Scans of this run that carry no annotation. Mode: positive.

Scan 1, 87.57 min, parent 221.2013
strong (>30%): 221.201
weak (<5%): 160.926 165.054

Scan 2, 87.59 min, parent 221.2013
strong (>30%): 203.168
medium (5-30%): 109.057 123.052 137.144 139.173 146.171 147.180 153.093 161.128 165.104 175.226 176.903 204.131
weak (<5%): 125.142 148.974 151.189 178.143

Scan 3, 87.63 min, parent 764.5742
strong (>30%): 623.580 746.718 747.783
medium (5-30%): 184.107 416.371 507.541 519.537 578.592 579.726 614.607 662.777 679.427 682.307 688.638 704.747 705.591 706.750 720.616 721.552 729.742 749.689 755.940

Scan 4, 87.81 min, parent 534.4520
strong (>30%): 516.629
medium (5-30%): 296.372 461.394 473.982 474.736 475.541 476.507 490.519 499.327 517.483 526.577
weak (<5%): 123.043 141.011 385.455 415.993 489.542 498.484

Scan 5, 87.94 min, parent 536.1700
strong (>30%): 149.045 281.051 299.061 415.036
medium (5-30%): 167.055 221.084 223.063 239.094 341.018 344.976 359.028 417.857 476.870 503.107

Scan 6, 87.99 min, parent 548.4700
strong (>30%): 95.085 101.851 123.117 133.086 140.946 226.279 270.865 279.973 305.131 320.115 358.004 381.817 424.285 444.005 530.449

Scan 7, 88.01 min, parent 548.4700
strong (>30%): 475.432 488.418 530.568 531.485
medium (5-30%): 306.163 362.025 393.403 458.500 460.379 461.466 471.431 486.542 487.794 489.374 490.462 491.670 506.414 513.620 517.527 529.539 532.216 539.574

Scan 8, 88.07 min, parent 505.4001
strong (>30%): 487.462
medium (5-30%): 281.149 283.095 335.405 391.141 404.135 417.483 419.434 431.385 445.395 446.291 447.425 459.512 461.448 464.251 488.348 496.927
weak (<5%): 235.209 359.128 365.352 393.303 451.406

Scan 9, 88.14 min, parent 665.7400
strong (>30%): 352.393 665.736
medium (5-30%): 353.397 356.388 646.721 647.725
weak (<5%): 338.378 357.392

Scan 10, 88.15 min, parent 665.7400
strong (>30%): 609.534 646.873 647.834
medium (5-30%): 553.479 607.664 608.562 630.763 648.852
weak (<5%): 552.538

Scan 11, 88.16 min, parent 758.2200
strong (>30%): 184.073 299.061
medium (5-30%): 149.045 167.055 221.084 225.043 239.094 281.051 341.018 355.069 359.028 415.036 429.089

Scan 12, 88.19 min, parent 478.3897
strong (>30%): 322.914 360.838 419.852
medium (5-30%): 263.901 281.911 304.905
weak (<5%): 301.889

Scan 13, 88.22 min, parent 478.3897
strong (>30%): 460.447 461.397
medium (5-30%): 335.291 351.375 391.228 393.405 404.326 417.654 418.379 419.402 420.174 421.244 436.186 437.249 443.344 459.548 469.471
weak (<5%): 270.174 309.278 361.184 386.325 434.503

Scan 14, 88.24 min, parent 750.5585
strong (>30%): 364.317 387.179 390.358 626.678 732.594 733.725
medium (5-30%): 602.572 607.227 609.601 630.807 648.726 650.380 663.604 665.559 690.790 691.727 692.625 705.697 707.900 714.046 714.937 715.646

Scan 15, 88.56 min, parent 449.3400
strong (>30%): 141.168 290.236 291.204 431.395
medium (5-30%): 99.112 143.071 289.237 307.298 308.238 309.288 361.438 389.356 391.366 393.225 432.480 433.199
weak (<5%): 351.374 375.335

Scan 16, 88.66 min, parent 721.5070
strong (>30%): 184.073
medium (5-30%): 106.898 181.083 185.078 591.104
weak (<5%): 140.133 141.878 311.873 352.270 425.304 466.299 475.746 620.469 702.556

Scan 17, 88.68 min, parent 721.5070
strong (>30%): 636.613 661.381 685.653 703.033 703.740 704.721 705.652
medium (5-30%): 184.141 387.357 401.352 405.277 415.410 575.604 595.453 597.722 606.658 647.625 662.404 663.752 670.693 677.538 678.658

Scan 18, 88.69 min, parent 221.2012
strong (>30%): 221.201
weak (<5%): 160.926 165.054

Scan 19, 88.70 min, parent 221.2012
strong (>30%): 203.137
medium (5-30%): 118.157 135.168 149.098 161.145 162.047 177.204 178.229 179.192 193.215 204.204
weak (<5%): 99.089

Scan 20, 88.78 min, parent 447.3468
strong (>30%): 141.076 289.128 307.191
medium (5-30%): 85.090 99.073 288.054 431.178

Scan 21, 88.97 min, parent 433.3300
strong (>30%): 98.984
medium (5-30%): 208.953 210.950

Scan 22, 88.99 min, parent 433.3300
strong (>30%): 275.092 289.116 320.922 322.918 415.372
medium (5-30%): 127.082 141.060 148.987 209.026 211.005 293.177 307.159 319.004 321.994 323.846 345.130 416.335
weak (<5%): 99.107 375.268

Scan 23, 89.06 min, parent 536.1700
strong (>30%): 149.045 281.051 299.062 415.036
medium (5-30%): 167.055 221.084 223.063 239.094 341.018 344.976 359.028 417.856 476.870 503.107

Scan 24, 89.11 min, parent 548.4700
strong (>30%): 106.891 109.101 127.109 133.086 158.164 167.078 185.024 207.966 213.980 221.890 253.751 299.055 358.382 447.057 449.509 504.290

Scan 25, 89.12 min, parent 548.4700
strong (>30%): 475.528 530.608 531.510
medium (5-30%): 306.278 361.297 362.293 379.342 431.335 449.387 463.241 471.414 472.452 488.454 489.477 490.398 491.435 504.423 505.657 512.695 513.574 529.814 540.011

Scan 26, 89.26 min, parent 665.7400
strong (>30%): 352.393 665.736
medium (5-30%): 353.397 356.389 646.721 647.725
weak (<5%): 338.378 357.392

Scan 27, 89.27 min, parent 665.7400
strong (>30%): 609.473 646.897 647.823
medium (5-30%): 352.427 552.510 553.409 605.515 608.383 630.654 648.810
weak (<5%): 353.428

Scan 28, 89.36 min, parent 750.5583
strong (>30%): 364.258 732.763
medium (5-30%): 387.296 390.415 392.372 482.548 518.022 626.714 634.978 663.506 664.902 665.592 690.597 691.729 692.635 704.919 707.704 715.302 720.724 721.527 733.718 742.144

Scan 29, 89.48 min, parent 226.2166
strong (>30%): 166.062 167.180
medium (5-30%): 86.075 100.127 141.082 150.185 208.173 209.225
weak (<5%): 169.182

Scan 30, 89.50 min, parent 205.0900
strong (>30%): 146.956 149.032 164.085 177.221 187.145
medium (5-30%): 107.946 119.037 203.228
weak (<5%): 133.117 161.178

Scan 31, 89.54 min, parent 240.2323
strong (>30%): 100.117 181.176
medium (5-30%): 141.179 155.165 164.137 182.101 222.254 223.229
weak (<5%): 198.201

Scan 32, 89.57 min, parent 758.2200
strong (>30%): 184.073 299.061
medium (5-30%): 149.045 167.055 221.084 225.042 239.094 281.051 341.017 355.070 359.028 415.036 429.089 503.105

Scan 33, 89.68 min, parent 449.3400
strong (>30%): 141.143 289.185 290.194 291.186 431.427
medium (5-30%): 142.095 143.004 239.294 307.260 309.308 389.374 391.351 403.305 405.310 413.400 432.420 433.236
weak (<5%): 123.109 139.009 345.362 361.298 375.307

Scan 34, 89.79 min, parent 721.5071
strong (>30%): 184.073
medium (5-30%): 185.076 233.832 261.040 528.465
weak (<5%): 90.064 125.952 163.164 325.165 384.940 430.721

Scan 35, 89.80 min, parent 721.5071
strong (>30%): 661.580 703.705 704.584
medium (5-30%): 184.048 465.446 551.488 595.461 596.628 597.762 606.721 607.559 636.126 645.549 649.512 660.419 663.412 664.500 675.839 678.731 685.836 702.988 705.604

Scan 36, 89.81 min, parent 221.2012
strong (>30%): 221.201
weak (<5%): 160.926 165.054 193.122

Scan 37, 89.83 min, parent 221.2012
strong (>30%): 203.111
medium (5-30%): 137.183 150.152 161.137 162.026 163.147 175.221 180.171 185.112

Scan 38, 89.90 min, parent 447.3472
strong (>30%): 141.026 289.049
medium (5-30%): 85.071 99.049 148.917 307.168 431.163

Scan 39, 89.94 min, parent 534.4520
strong (>30%): 474.286 516.469 517.531
medium (5-30%): 179.171 385.277 417.288 433.161 446.531 447.296 449.056 460.456 461.350 475.203 476.185 488.557 489.555 490.555 498.401 499.466 526.151
weak (<5%): 374.289 477.080

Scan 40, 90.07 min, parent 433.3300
strong (>30%): 98.984
medium (5-30%): 208.953 210.950
weak (<5%): 320.918

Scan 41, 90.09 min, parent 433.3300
strong (>30%): 275.103 289.203 320.926 322.930
medium (5-30%): 99.045 127.092 141.074 149.050 208.987 210.982 293.197 307.173 318.956 321.974 345.115 373.232 415.407 416.373
weak (<5%): 375.200

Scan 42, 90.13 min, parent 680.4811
strong (>30%): 624.559 662.642 663.611
medium (5-30%): 360.237 395.324 516.599 535.551 549.809 568.401 579.483 585.093 595.380 606.462 619.861 620.747 622.547 623.792 636.497 644.683 645.588 648.414 661.987

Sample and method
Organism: Homo sapiens
Mass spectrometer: LTQ Orbitrap Velos
Material: primary lung fibroblasts
Time: 24 h
Treatment: mock infection (control)
Method: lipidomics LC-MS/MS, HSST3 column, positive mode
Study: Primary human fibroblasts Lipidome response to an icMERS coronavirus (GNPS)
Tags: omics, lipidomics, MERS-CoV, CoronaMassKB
